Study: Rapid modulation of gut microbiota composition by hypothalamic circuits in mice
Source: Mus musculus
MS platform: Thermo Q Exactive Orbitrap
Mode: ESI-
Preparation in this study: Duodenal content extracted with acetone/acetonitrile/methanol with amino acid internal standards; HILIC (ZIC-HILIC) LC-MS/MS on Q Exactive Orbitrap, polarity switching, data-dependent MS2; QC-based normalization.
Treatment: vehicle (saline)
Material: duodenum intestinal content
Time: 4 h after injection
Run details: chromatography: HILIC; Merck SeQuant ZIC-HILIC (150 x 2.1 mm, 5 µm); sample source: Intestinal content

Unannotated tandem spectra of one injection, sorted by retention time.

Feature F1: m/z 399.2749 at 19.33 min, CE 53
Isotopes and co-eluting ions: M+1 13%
214.0497 (100), 91.9897 (100), 229.7720 (97), 147.1133 (81)

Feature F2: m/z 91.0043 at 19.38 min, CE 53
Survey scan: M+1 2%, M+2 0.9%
85.9712 (100), 51.1963 (97), 61.4675 (94), 73.6034 (85), 53.7224 (72)

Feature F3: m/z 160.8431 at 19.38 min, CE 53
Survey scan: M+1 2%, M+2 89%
160.8435 (100), 73.0297 (6), 59.0137 (4), 91.9900 (4), 101.0254 (2), 85.0295 (2), 103.1007 (2)

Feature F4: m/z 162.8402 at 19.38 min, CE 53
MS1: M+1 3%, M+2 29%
162.8405 (100), 61.9884 (12), 143.9119 (3), 92.9692 (3), 65.9058 (2)

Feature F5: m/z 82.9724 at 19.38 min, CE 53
56.7272 (100), 56.7809 (99), 54.8301 (94), 74.1026 (84), 73.7974 (83), 60.4147 (81), 70.6956 (80), 50.0127 (74)

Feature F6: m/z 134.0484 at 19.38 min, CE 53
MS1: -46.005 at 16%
134.0487 (100), 107.0378 (40), 91.9928 (19), 69.9001 (16), 62.9456 (13)

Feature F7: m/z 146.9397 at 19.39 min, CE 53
61.9884 (100)

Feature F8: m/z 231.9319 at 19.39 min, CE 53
61.9884 (100), 99.9268 (55), 72.9830 (33), 91.9897 (24), 94.0200 (23), 54.9970 (22), 56.0560 (18)

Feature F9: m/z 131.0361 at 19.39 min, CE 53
65.8384 (100), 62.3001 (91)

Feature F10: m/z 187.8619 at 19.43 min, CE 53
61.9884 (100), 141.8694 (62), 159.8799 (39), 187.8619 (6)

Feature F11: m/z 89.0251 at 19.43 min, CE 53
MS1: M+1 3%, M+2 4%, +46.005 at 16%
89.0252 (100), 71.0140 (3), 87.0096 (2), 62.0782 (1)

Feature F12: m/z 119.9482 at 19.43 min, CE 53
61.9883 (100), 108.6135 (5), 111.0697 (4)
